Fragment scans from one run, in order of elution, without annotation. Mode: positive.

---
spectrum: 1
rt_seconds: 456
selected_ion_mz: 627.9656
productMz: [81.028, 99.080, 117.090, 118.090, 175.134, 186.123, 215.145, 233.174, 244.163, 273.187, 291.216, 313.205, 349.257, 407.299]
height: [17, 16, 100, 12, 57, 52, 46, 36, 21, 11, 14, 8, 9, 8]

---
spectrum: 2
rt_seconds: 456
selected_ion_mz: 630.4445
productMz: [81.030, 117.090, 118.093, 157.104, 175.133, 176.135, 186.124, 204.153, 215.145, 233.174, 244.165, 291.216, 302.206, 630.438]
height: [12, 100, 6, 10, 57, 7, 27, 6, 28, 33, 13, 8, 6, 6]

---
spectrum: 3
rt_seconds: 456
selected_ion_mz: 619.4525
productMz: [99.079, 101.094, 115.074, 117.090, 118.093, 146.112, 175.133, 176.139, 204.155, 233.175, 291.214, 317.172, 616.448, 617.429]
height: [6, 5, 5, 100, 5, 7, 66, 6, 26, 43, 16, 7, 5, 14]

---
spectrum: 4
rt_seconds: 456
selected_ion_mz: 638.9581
productMz: [81.028, 117.090, 175.132, 186.124, 215.145, 233.175, 244.165, 273.186, 291.213, 302.207, 635.466, 636.488, 637.399, 638.960]
height: [12, 100, 41, 13, 27, 31, 27, 19, 12, 13, 16, 13, 17, 62]

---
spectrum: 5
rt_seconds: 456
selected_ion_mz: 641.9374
productMz: [117.091, 137.008, 171.013, 175.132, 186.122, 215.145, 233.175, 244.165, 273.185, 630.444, 630.941, 638.958, 639.455, 641.937]
height: [18, 5, 6, 7, 5, 10, 5, 6, 5, 6, 5, 12, 11, 100]

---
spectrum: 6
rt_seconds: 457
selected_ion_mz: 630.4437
productMz: [81.030, 99.079, 101.094, 117.090, 118.094, 175.133, 176.134, 186.124, 215.145, 233.174, 244.166, 273.189, 291.214, 627.432]
height: [19, 7, 7, 100, 7, 39, 6, 38, 25, 30, 14, 7, 19, 5]

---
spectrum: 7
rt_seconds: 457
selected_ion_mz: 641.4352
productMz: [81.030, 117.090, 137.010, 153.001, 171.014, 175.133, 186.124, 215.145, 244.168, 391.304, 630.448, 638.956, 639.463, 641.436]
height: [3, 11, 4, 3, 6, 5, 8, 6, 4, 2, 4, 9, 10, 100]

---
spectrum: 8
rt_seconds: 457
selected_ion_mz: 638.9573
productMz: [117.089, 175.132, 186.123, 215.148, 233.175, 244.167, 273.185, 291.213, 371.241, 630.441, 635.478, 636.490, 637.392, 638.958]
height: [100, 42, 21, 25, 24, 22, 11, 14, 12, 13, 19, 19, 25, 36]

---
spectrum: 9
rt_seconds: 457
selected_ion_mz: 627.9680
productMz: [81.029, 99.079, 115.074, 117.090, 118.094, 175.133, 186.124, 215.146, 233.173, 244.165, 273.188, 291.217, 389.250, 407.297]
height: [10, 7, 8, 100, 8, 43, 28, 16, 17, 16, 7, 20, 8, 9]

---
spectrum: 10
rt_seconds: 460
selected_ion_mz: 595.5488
productMz: [77.003, 101.070, 131.086, 221.138, 239.143, 265.254, 278.217, 313.293, 343.264, 577.539, 578.533, 593.329, 593.396, 595.548]
height: [2, 4, 3, 3, 2, 3, 2, 3, 3, 7, 2, 5, 5, 100]

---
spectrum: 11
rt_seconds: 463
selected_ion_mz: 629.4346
productMz: [81.030, 101.067, 115.075, 117.089, 175.132, 186.123, 215.145, 231.151, 233.175, 291.217, 387.240, 626.456, 627.397, 627.440]
height: [46, 21, 42, 100, 79, 53, 27, 19, 58, 20, 19, 21, 22, 57]

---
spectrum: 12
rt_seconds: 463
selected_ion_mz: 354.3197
productMz: [75.025, 77.005, 97.043, 97.100, 101.039, 117.071, 131.090, 147.081, 313.291, 314.294, 331.303, 332.304, 349.305, 354.323]
height: [18, 24, 7, 8, 7, 12, 18, 18, 31, 8, 100, 30, 8, 50]

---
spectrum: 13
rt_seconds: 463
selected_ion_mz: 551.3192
productMz: [159.098, 268.268, 299.053, 421.198, 439.188, 449.246, 477.254, 479.255, 533.426, 548.338, 549.304, 549.375, 549.459, 551.317]
height: [5, 2, 2, 2, 2, 2, 2, 2, 2, 3, 3, 22, 2, 100]

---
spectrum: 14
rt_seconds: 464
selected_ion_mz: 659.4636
productMz: [81.028, 99.079, 109.106, 117.089, 157.101, 175.133, 186.129, 215.151, 233.171, 271.718, 337.106, 656.455, 657.452, 659.456]
height: [15, 13, 12, 100, 24, 70, 39, 17, 30, 11, 21, 15, 28, 52]

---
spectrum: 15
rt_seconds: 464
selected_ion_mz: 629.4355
productMz: [115.073, 117.091, 175.131, 185.119, 186.123, 214.136, 243.158, 251.183, 291.217, 301.197, 317.169, 627.400, 627.466, 629.442]
height: [98, 83, 38, 67, 36, 43, 30, 25, 39, 26, 23, 44, 64, 100]

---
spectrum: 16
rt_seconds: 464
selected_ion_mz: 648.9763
productMz: [117.089, 146.111, 175.133, 204.156, 233.174, 291.218, 337.058, 337.106, 338.109, 645.425, 645.479, 645.583, 646.452, 647.447]
height: [22, 10, 29, 8, 16, 9, 8, 100, 14, 10, 6, 5, 9, 20]

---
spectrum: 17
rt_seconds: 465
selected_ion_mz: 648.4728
productMz: [117.089, 118.096, 175.132, 204.153, 233.173, 262.193, 291.215, 337.105, 338.106, 349.255, 644.609, 645.463, 645.600, 646.442]
height: [59, 7, 58, 8, 19, 7, 7, 100, 16, 9, 7, 12, 15, 11]

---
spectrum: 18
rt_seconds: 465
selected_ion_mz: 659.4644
productMz: [81.032, 101.094, 117.091, 118.093, 175.132, 186.123, 215.144, 233.177, 244.165, 291.218, 302.212, 349.260, 657.435, 659.461]
height: [16, 14, 100, 17, 52, 27, 40, 40, 19, 19, 17, 12, 13, 32]

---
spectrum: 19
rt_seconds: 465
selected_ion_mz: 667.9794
productMz: [99.076, 117.090, 171.014, 175.133, 233.174, 244.167, 302.214, 643.586, 644.602, 664.454, 665.431, 665.495, 666.459, 667.982]
height: [23, 100, 28, 46, 41, 22, 29, 53, 19, 25, 40, 36, 23, 76]

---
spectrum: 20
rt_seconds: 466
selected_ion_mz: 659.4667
productMz: [81.029, 101.097, 115.075, 117.090, 118.092, 175.132, 176.136, 186.123, 215.144, 233.172, 244.165, 273.191, 291.216, 657.477]
height: [9, 6, 5, 100, 6, 45, 7, 25, 16, 22, 16, 5, 11, 10]

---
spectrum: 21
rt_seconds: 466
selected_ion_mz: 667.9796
productMz: [117.090, 171.013, 175.133, 215.146, 233.171, 244.163, 273.187, 291.223, 643.594, 644.587, 659.973, 665.407, 665.472, 667.978]
height: [85, 19, 59, 18, 25, 26, 23, 13, 15, 15, 14, 13, 17, 100]

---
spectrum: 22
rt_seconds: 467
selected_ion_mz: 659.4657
productMz: [81.030, 99.080, 115.073, 117.089, 118.095, 175.133, 186.123, 215.146, 233.175, 244.166, 273.186, 291.215, 505.332, 657.473]
height: [16, 8, 7, 100, 9, 52, 28, 33, 25, 27, 10, 13, 6, 9]

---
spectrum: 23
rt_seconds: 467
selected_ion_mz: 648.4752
productMz: [99.078, 115.074, 117.090, 118.094, 146.111, 175.133, 204.154, 233.176, 262.197, 291.215, 337.104, 338.111, 465.338, 645.448]
height: [5, 13, 100, 10, 8, 64, 10, 35, 7, 11, 52, 9, 5, 8]

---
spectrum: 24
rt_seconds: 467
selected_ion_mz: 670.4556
productMz: [117.090, 175.132, 186.122, 215.147, 233.177, 244.164, 302.214, 659.464, 659.974, 660.475, 667.511, 667.979, 668.483, 670.458]
height: [14, 10, 3, 4, 5, 2, 2, 4, 3, 2, 3, 11, 9, 100]

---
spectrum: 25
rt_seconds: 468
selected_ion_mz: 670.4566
productMz: [81.031, 117.089, 175.134, 186.125, 215.146, 233.174, 244.167, 273.189, 302.206, 667.509, 667.586, 667.981, 668.485, 670.458]
height: [3, 10, 6, 5, 4, 4, 3, 4, 2, 4, 2, 12, 10, 100]

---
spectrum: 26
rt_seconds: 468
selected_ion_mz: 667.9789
productMz: [99.079, 117.090, 175.133, 186.125, 215.146, 233.175, 244.166, 273.188, 291.221, 302.211, 659.467, 665.445, 665.500, 667.979]
height: [12, 100, 55, 22, 19, 21, 21, 19, 21, 19, 27, 12, 14, 83]

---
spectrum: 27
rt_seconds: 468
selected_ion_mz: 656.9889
productMz: [81.030, 99.080, 117.090, 175.133, 176.136, 186.125, 215.146, 233.175, 244.165, 273.188, 291.215, 302.206, 349.258, 371.236]
height: [13, 10, 100, 51, 7, 32, 15, 27, 12, 7, 13, 7, 7, 7]

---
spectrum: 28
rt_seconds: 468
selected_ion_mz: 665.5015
productMz: [81.029, 117.090, 175.132, 186.122, 215.144, 233.173, 244.162, 273.187, 291.218, 643.591, 659.465, 662.472, 663.483, 665.501]
height: [19, 100, 64, 43, 31, 46, 32, 28, 20, 18, 41, 23, 31, 39]

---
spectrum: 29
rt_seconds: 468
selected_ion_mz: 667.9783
productMz: [117.090, 175.132, 186.123, 215.145, 233.177, 244.167, 273.190, 291.216, 302.204, 656.990, 659.463, 659.970, 665.480, 667.978]
height: [78, 46, 17, 27, 26, 24, 18, 10, 9, 12, 20, 17, 13, 100]

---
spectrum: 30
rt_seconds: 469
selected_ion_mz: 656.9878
productMz: [81.031, 99.079, 115.075, 117.090, 118.095, 157.121, 175.132, 186.123, 215.144, 233.172, 244.165, 273.187, 291.215, 349.260]
height: [17, 8, 7, 100, 5, 5, 41, 30, 37, 36, 19, 9, 11, 6]

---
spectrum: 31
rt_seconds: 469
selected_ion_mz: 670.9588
productMz: [81.031, 117.089, 175.131, 186.123, 215.145, 233.174, 244.166, 273.189, 659.465, 659.968, 667.973, 668.480, 668.978, 670.960]
height: [5, 17, 7, 8, 4, 6, 7, 5, 6, 3, 15, 15, 6, 100]

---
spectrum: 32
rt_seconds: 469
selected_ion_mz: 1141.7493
productMz: [87.042, 117.090, 226.120, 617.448, 1037.622, 1038.736, 1095.746, 1096.738, 1097.744, 1137.797, 1138.788, 1139.764, 1139.853, 1141.745]
height: [13, 1, 2, 1, 2, 2, 6, 4, 2, 14, 8, 3, 3, 100]

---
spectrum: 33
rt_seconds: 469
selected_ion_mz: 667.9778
productMz: [117.090, 175.133, 186.123, 215.145, 233.175, 244.165, 273.188, 291.214, 643.592, 659.470, 659.969, 665.446, 665.505, 667.980]
height: [81, 51, 31, 34, 25, 29, 24, 18, 19, 20, 17, 14, 17, 100]

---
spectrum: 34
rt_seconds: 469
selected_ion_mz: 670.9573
productMz: [117.090, 175.132, 186.125, 215.143, 233.173, 244.167, 273.188, 302.206, 659.465, 660.469, 667.977, 668.484, 668.982, 670.960]
height: [18, 8, 8, 6, 4, 4, 5, 3, 4, 2, 14, 11, 4, 100]

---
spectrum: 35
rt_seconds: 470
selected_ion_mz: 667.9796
productMz: [117.090, 175.132, 186.124, 215.144, 233.175, 244.164, 273.189, 447.295, 643.590, 659.463, 665.433, 665.498, 666.418, 667.979]
height: [100, 57, 31, 26, 30, 23, 15, 17, 27, 26, 29, 29, 16, 99]

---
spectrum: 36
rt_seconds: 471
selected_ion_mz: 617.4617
productMz: [87.042, 121.097, 200.118, 229.152, 284.702, 317.173, 426.352, 455.378, 614.446, 614.477, 615.332, 615.422, 615.461, 617.460]
height: [14, 4, 5, 3, 3, 6, 4, 4, 7, 10, 6, 14, 25, 100]

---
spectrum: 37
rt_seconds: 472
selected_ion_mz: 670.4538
productMz: [99.079, 117.090, 175.134, 186.125, 215.142, 244.167, 273.187, 659.469, 667.422, 667.452, 667.509, 667.981, 668.479, 670.457]
height: [3, 9, 6, 6, 6, 4, 3, 4, 3, 3, 7, 13, 11, 100]

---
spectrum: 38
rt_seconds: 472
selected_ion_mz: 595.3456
productMz: [89.059, 261.133, 310.312, 425.344, 539.285, 540.286, 559.469, 592.425, 592.470, 592.509, 593.334, 593.428, 593.468, 595.347]
height: [2, 3, 5, 2, 6, 3, 2, 2, 2, 2, 11, 4, 3, 100]

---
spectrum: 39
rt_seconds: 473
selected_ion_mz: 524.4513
productMz: [89.057, 101.070, 133.081, 177.116, 277.223, 313.311, 507.426, 508.427, 521.380, 522.352, 522.430, 522.467, 522.598, 524.448]
height: [15, 8, 12, 9, 12, 11, 65, 20, 11, 9, 8, 11, 100, 22]

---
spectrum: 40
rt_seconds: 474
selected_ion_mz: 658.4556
productMz: [99.078, 115.076, 117.089, 175.131, 185.118, 186.125, 214.139, 215.144, 233.174, 234.180, 291.223, 302.202, 503.320, 656.414]
height: [19, 48, 100, 61, 19, 33, 23, 15, 40, 16, 15, 16, 19, 16]

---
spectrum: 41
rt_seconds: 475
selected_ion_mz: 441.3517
productMz: [95.087, 173.135, 229.157, 395.298, 405.311, 423.280, 423.325, 425.342, 426.347, 438.404, 438.502, 439.331, 439.506, 441.355]
height: [2, 2, 2, 2, 2, 2, 6, 25, 5, 2, 11, 4, 6, 100]

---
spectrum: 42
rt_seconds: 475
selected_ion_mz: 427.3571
productMz: [95.086, 109.100, 133.101, 135.118, 157.100, 163.146, 205.192, 206.202, 231.209, 245.236, 303.226, 371.153, 409.338, 427.359]
height: [16, 10, 8, 13, 9, 8, 10, 12, 11, 9, 7, 7, 14, 100]

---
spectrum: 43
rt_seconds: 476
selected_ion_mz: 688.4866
productMz: [81.029, 117.089, 175.133, 176.137, 186.124, 215.147, 233.179, 244.163, 273.185, 291.215, 337.106, 685.484, 685.510, 686.500]
height: [18, 100, 30, 12, 26, 22, 10, 11, 11, 14, 10, 11, 13, 12]

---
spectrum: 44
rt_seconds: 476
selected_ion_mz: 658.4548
productMz: [115.077, 117.090, 175.137, 185.116, 186.127, 214.135, 215.148, 233.175, 272.177, 291.214, 379.139, 387.239, 445.272, 655.458]
height: [100, 76, 33, 42, 36, 40, 20, 43, 34, 19, 20, 23, 20, 39]

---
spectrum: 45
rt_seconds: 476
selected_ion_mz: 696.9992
productMz: [117.090, 175.133, 233.175, 244.166, 273.181, 337.105, 338.107, 349.256, 688.492, 688.994, 693.469, 694.468, 694.523, 697.000]
height: [100, 66, 32, 73, 38, 52, 24, 51, 29, 34, 28, 32, 37, 74]

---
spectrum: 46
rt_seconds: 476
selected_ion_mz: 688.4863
productMz: [81.030, 99.077, 117.090, 175.132, 186.125, 215.145, 233.174, 244.166, 273.186, 291.213, 302.210, 407.303, 685.467, 686.505]
height: [21, 13, 100, 51, 49, 34, 36, 28, 11, 21, 12, 11, 11, 11]

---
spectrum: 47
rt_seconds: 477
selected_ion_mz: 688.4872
productMz: [99.080, 115.074, 117.090, 175.132, 186.124, 215.145, 233.171, 244.166, 273.192, 291.217, 313.198, 349.255, 686.531, 688.496]
height: [10, 13, 100, 60, 47, 32, 30, 25, 13, 8, 9, 7, 8, 8]

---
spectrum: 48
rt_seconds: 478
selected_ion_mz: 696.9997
productMz: [117.089, 175.133, 186.125, 215.147, 233.176, 244.164, 273.186, 459.331, 686.006, 688.483, 688.989, 694.524, 695.035, 697.003]
height: [51, 48, 16, 10, 28, 18, 22, 12, 11, 16, 9, 20, 21, 100]

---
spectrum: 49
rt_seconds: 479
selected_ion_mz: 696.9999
productMz: [99.079, 101.095, 117.090, 175.132, 186.123, 215.144, 233.173, 244.167, 459.320, 688.494, 688.991, 694.523, 695.024, 696.999]
height: [16, 11, 100, 59, 20, 13, 32, 26, 11, 16, 19, 24, 13, 90]

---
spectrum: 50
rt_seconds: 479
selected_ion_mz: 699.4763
productMz: [81.030, 117.090, 175.130, 186.121, 215.147, 233.177, 244.166, 273.185, 688.487, 688.986, 689.493, 697.001, 697.504, 699.477]
height: [2, 12, 6, 4, 5, 2, 4, 3, 2, 2, 2, 17, 13, 100]

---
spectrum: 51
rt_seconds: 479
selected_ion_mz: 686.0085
productMz: [81.029, 99.080, 117.090, 175.132, 176.137, 186.124, 215.144, 233.175, 244.166, 273.185, 291.216, 349.257, 407.299, 429.279]
height: [14, 6, 100, 52, 8, 28, 17, 29, 13, 7, 11, 7, 7, 6]

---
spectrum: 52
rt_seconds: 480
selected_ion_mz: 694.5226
productMz: [81.030, 117.090, 157.101, 175.132, 186.124, 215.146, 233.174, 244.164, 273.187, 302.206, 688.488, 688.984, 691.470, 694.527]
height: [20, 100, 9, 55, 15, 30, 40, 20, 13, 10, 16, 13, 10, 28]

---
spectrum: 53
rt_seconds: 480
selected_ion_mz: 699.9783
productMz: [81.029, 117.090, 175.132, 186.124, 215.145, 233.174, 244.166, 273.187, 688.490, 688.988, 697.000, 697.502, 698.002, 699.979]
height: [2, 12, 7, 6, 5, 4, 8, 4, 3, 3, 12, 20, 8, 100]

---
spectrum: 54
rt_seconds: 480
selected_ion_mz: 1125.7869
productMz: [157.124, 175.132, 233.173, 321.243, 677.459, 679.457, 1083.750, 1084.753, 1121.830, 1122.693, 1122.755, 1122.867, 1123.858, 1125.782]
height: [4, 2, 2, 1, 1, 2, 1, 2, 8, 2, 3, 5, 1, 100]

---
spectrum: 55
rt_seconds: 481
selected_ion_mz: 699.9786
productMz: [117.090, 175.133, 186.123, 215.145, 233.175, 273.183, 505.330, 688.482, 688.991, 697.002, 697.504, 698.003, 698.466, 699.981]
height: [12, 6, 6, 6, 4, 5, 3, 3, 2, 17, 18, 7, 3, 100]

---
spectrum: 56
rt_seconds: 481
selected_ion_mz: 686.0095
productMz: [81.029, 99.078, 101.095, 115.075, 117.090, 175.132, 186.124, 215.144, 233.175, 244.167, 255.155, 270.710, 273.186, 291.218]
height: [11, 10, 7, 10, 100, 56, 31, 15, 31, 14, 8, 8, 8, 17]

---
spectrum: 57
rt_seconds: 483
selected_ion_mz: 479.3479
productMz: [95.084, 139.116, 141.162, 152.114, 155.145, 161.097, 189.105, 203.184, 207.156, 437.296, 465.381, 476.387, 477.336, 479.351]
height: [6, 4, 7, 4, 4, 4, 3, 4, 6, 4, 5, 5, 31, 100]

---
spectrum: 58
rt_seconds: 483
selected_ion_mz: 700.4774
productMz: [117.089, 175.134, 186.125, 215.147, 244.165, 273.190, 621.423, 697.004, 697.497, 698.007, 698.472, 698.525, 698.972, 700.483]
height: [22, 10, 10, 9, 10, 10, 7, 16, 25, 13, 40, 10, 24, 100]

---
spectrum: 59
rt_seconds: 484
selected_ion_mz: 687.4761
productMz: [81.030, 99.079, 115.075, 117.090, 175.131, 186.121, 215.144, 233.173, 244.166, 273.184, 291.215, 313.199, 684.519, 687.478]
height: [14, 15, 16, 100, 42, 25, 41, 30, 23, 9, 12, 11, 10, 12]

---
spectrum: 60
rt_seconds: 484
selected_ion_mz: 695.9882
productMz: [81.027, 117.090, 175.132, 186.124, 215.144, 244.164, 291.220, 447.295, 505.343, 688.485, 689.488, 693.445, 694.452, 695.995]
height: [18, 80, 100, 28, 18, 41, 25, 30, 20, 23, 19, 65, 18, 69]

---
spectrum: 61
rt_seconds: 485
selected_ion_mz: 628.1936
productMz: [223.063, 225.043, 266.997, 281.050, 285.010, 297.080, 299.062, 355.070, 356.066, 359.031, 371.099, 372.101, 373.097, 445.117]
height: [47, 46, 18, 12, 48, 13, 40, 74, 23, 16, 100, 42, 25, 19]

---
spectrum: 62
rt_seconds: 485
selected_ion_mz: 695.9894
productMz: [81.030, 101.095, 115.075, 117.090, 175.132, 186.125, 233.172, 389.255, 505.336, 688.492, 692.442, 693.453, 694.457, 695.987]
height: [15, 10, 23, 37, 20, 14, 12, 16, 14, 13, 20, 100, 38, 23]

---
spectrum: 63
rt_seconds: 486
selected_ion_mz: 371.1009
productMz: [91.057, 266.996, 268.004, 269.002, 283.040, 285.012, 286.011, 299.057, 303.030, 326.852, 355.067, 356.073, 357.063, 371.105]
height: [31, 19, 22, 14, 16, 79, 14, 19, 14, 13, 100, 27, 25, 23]

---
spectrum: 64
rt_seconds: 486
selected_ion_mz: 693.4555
productMz: [117.089, 175.134, 211.093, 244.167, 299.257, 415.234, 437.214, 483.373, 505.349, 506.352, 690.456, 691.439, 691.478, 693.456]
height: [1, 2, 2, 1, 1, 1, 2, 1, 4, 2, 1, 3, 3, 100]

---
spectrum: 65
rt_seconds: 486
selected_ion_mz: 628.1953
productMz: [87.043, 223.065, 225.043, 226.044, 281.053, 285.009, 297.081, 299.061, 355.069, 356.069, 371.101, 372.099, 373.099, 445.117]
height: [24, 49, 33, 13, 13, 36, 20, 44, 59, 20, 100, 30, 27, 24]

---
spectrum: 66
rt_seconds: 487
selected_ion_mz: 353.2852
productMz: [77.006, 111.056, 117.075, 131.082, 135.081, 167.105, 261.222, 313.290, 331.307, 332.306, 349.313, 351.208, 351.308, 353.287]
height: [27, 15, 17, 18, 51, 15, 15, 72, 100, 47, 30, 16, 17, 99]

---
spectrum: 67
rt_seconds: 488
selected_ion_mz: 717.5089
productMz: [81.030, 99.080, 101.094, 117.090, 175.132, 186.123, 215.142, 233.174, 244.167, 273.188, 291.217, 384.323, 715.531, 717.503]
height: [15, 11, 11, 100, 51, 34, 20, 57, 18, 9, 16, 10, 12, 10]

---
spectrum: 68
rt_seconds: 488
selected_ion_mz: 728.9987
productMz: [99.080, 117.090, 175.131, 186.125, 233.177, 244.165, 273.183, 717.498, 725.607, 726.023, 726.521, 726.605, 727.023, 729.000]
height: [4, 13, 10, 6, 6, 4, 4, 4, 42, 20, 28, 7, 10, 100]

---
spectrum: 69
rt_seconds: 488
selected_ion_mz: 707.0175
productMz: [117.090, 118.093, 131.086, 146.110, 175.132, 204.158, 233.175, 291.214, 349.257, 365.136, 385.329, 667.601, 705.382, 705.491]
height: [100, 11, 10, 9, 84, 21, 57, 21, 10, 14, 10, 26, 35, 10]

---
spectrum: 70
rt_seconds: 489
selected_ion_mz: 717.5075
productMz: [81.030, 117.089, 175.133, 176.138, 186.124, 215.145, 233.174, 234.177, 244.166, 270.710, 291.219, 331.219, 349.257, 407.292]
height: [7, 100, 72, 9, 31, 26, 39, 9, 21, 11, 11, 9, 7, 7]

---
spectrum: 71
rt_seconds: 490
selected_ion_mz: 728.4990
productMz: [99.079, 117.090, 175.133, 186.124, 215.145, 233.173, 244.167, 273.185, 717.510, 724.606, 725.607, 726.018, 726.523, 728.500]
height: [2, 13, 7, 4, 4, 4, 4, 3, 2, 6, 3, 19, 12, 100]

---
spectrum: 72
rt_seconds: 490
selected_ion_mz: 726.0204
productMz: [81.030, 117.090, 175.133, 186.124, 215.147, 233.176, 244.167, 273.188, 302.208, 718.015, 723.392, 723.601, 724.040, 726.022]
height: [6, 39, 28, 8, 12, 12, 8, 10, 8, 7, 11, 100, 6, 60]

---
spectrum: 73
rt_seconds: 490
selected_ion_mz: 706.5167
productMz: [87.045, 99.079, 101.096, 117.090, 146.114, 175.132, 176.134, 204.154, 233.176, 262.197, 291.217, 349.262, 703.631, 704.636]
height: [7, 6, 8, 100, 7, 97, 8, 27, 47, 12, 15, 7, 36, 27]

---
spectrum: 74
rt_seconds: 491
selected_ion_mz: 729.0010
productMz: [81.030, 117.090, 175.132, 186.124, 215.145, 233.174, 244.165, 273.183, 302.205, 717.515, 726.022, 726.523, 727.023, 729.001]
height: [3, 11, 8, 5, 4, 4, 4, 4, 2, 2, 17, 19, 6, 100]

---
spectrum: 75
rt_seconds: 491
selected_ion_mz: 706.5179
productMz: [101.095, 108.086, 115.075, 117.090, 146.111, 175.133, 176.136, 204.154, 233.175, 262.194, 291.214, 349.257, 703.633, 704.634]
height: [5, 5, 6, 80, 7, 67, 4, 20, 36, 7, 7, 7, 100, 59]

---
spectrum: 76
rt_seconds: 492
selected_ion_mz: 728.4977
productMz: [81.030, 117.090, 175.132, 186.123, 215.145, 233.174, 244.164, 273.189, 302.208, 389.252, 717.505, 726.020, 726.521, 728.498]
height: [2, 11, 7, 4, 3, 3, 3, 3, 2, 2, 3, 22, 17, 100]

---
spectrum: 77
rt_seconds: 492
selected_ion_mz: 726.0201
productMz: [117.090, 175.133, 186.124, 215.144, 233.174, 244.166, 273.187, 302.208, 717.505, 722.589, 723.542, 723.597, 724.050, 726.022]
height: [76, 43, 11, 14, 31, 19, 17, 10, 14, 18, 18, 41, 14, 100]

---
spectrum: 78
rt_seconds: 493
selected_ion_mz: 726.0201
productMz: [117.090, 175.133, 186.124, 215.143, 233.175, 244.167, 273.188, 717.510, 718.005, 722.587, 723.549, 723.596, 724.039, 726.020]
height: [57, 36, 10, 12, 18, 10, 12, 12, 10, 100, 18, 52, 9, 68]

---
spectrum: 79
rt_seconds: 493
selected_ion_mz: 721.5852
productMz: [81.030, 99.079, 101.095, 117.090, 175.131, 186.123, 215.145, 233.174, 244.165, 273.186, 302.206, 389.254, 719.481, 721.587]
height: [2, 2, 1, 13, 6, 4, 3, 5, 2, 2, 1, 1, 1, 100]

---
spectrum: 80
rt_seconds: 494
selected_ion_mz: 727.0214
productMz: [117.090, 175.131, 186.123, 215.142, 233.173, 244.165, 302.208, 717.508, 723.397, 723.594, 724.540, 724.600, 725.519, 727.024]
height: [100, 69, 44, 34, 29, 28, 32, 30, 21, 93, 27, 32, 38, 70]

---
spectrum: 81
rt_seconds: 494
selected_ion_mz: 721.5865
productMz: [81.030, 99.080, 101.094, 117.090, 175.133, 176.134, 186.124, 215.145, 233.175, 244.165, 273.188, 291.218, 719.497, 721.587]
height: [4, 3, 4, 31, 14, 3, 12, 8, 8, 9, 8, 4, 3, 100]

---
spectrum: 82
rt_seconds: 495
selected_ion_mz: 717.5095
productMz: [81.030, 99.079, 115.074, 117.090, 175.133, 186.123, 215.145, 233.174, 244.165, 273.189, 302.207, 389.251, 447.294, 505.341]
height: [21, 17, 22, 100, 41, 26, 37, 29, 33, 20, 12, 10, 9, 9]

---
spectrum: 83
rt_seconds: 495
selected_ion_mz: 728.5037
productMz: [81.030, 117.090, 175.132, 215.145, 233.173, 244.163, 273.188, 505.333, 717.516, 718.009, 725.520, 726.023, 726.525, 728.499]
height: [3, 9, 8, 4, 3, 6, 3, 3, 4, 3, 3, 24, 17, 100]

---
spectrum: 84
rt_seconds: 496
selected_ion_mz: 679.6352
productMz: [100.111, 337.108, 364.359, 365.136, 366.141, 380.354, 381.381, 382.387, 397.379, 398.384, 661.625, 662.628, 663.632, 679.635]
height: [8, 16, 9, 27, 5, 5, 27, 8, 38, 7, 66, 25, 7, 100]

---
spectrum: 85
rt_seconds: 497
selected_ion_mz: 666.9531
productMz: [81.029, 87.042, 88.047, 145.084, 200.121, 203.126, 229.139, 258.162, 287.187, 599.425, 663.458, 664.474, 664.975, 666.953]
height: [9, 100, 6, 9, 13, 18, 7, 13, 5, 7, 16, 25, 20, 88]

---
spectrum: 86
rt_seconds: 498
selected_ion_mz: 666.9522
productMz: [81.031, 87.043, 88.047, 99.079, 117.091, 200.122, 203.126, 229.139, 258.163, 663.457, 664.476, 664.976, 665.438, 666.952]
height: [6, 100, 8, 7, 8, 10, 10, 6, 7, 7, 30, 10, 10, 56]

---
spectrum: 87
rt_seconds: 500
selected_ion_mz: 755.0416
productMz: [81.029, 117.090, 175.133, 215.148, 233.173, 244.168, 291.222, 302.205, 365.135, 366.138, 746.532, 752.564, 753.066, 755.044]
height: [10, 52, 44, 9, 19, 14, 9, 8, 36, 9, 10, 19, 15, 100]

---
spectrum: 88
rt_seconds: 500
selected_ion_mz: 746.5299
productMz: [81.030, 99.080, 101.094, 115.074, 117.090, 135.102, 175.133, 186.123, 215.145, 233.175, 244.167, 273.187, 291.215, 302.208]
height: [10, 8, 7, 9, 100, 6, 44, 29, 31, 36, 24, 16, 10, 7]

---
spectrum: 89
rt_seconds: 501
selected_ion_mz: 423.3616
productMz: [95.084, 109.100, 121.100, 133.100, 137.132, 147.116, 175.145, 201.163, 205.195, 217.196, 219.174, 327.267, 339.266, 423.363]
height: [10, 18, 24, 12, 14, 10, 13, 14, 10, 17, 21, 70, 13, 100]

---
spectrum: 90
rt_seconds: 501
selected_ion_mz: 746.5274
productMz: [81.030, 99.078, 115.074, 117.090, 118.094, 175.133, 186.124, 215.145, 233.173, 244.167, 273.187, 291.216, 302.205, 349.260]
height: [10, 9, 8, 100, 7, 69, 27, 27, 37, 16, 9, 14, 7, 6]

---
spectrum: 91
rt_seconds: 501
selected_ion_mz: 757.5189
productMz: [81.028, 117.090, 175.133, 186.125, 215.143, 233.174, 244.168, 273.187, 302.204, 365.134, 746.529, 755.039, 755.544, 757.519]
height: [2, 10, 6, 3, 2, 4, 3, 2, 2, 3, 2, 23, 20, 100]

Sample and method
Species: Homo sapiens
Acquired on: maXis
This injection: material: feces
Title: Danone fermentation study
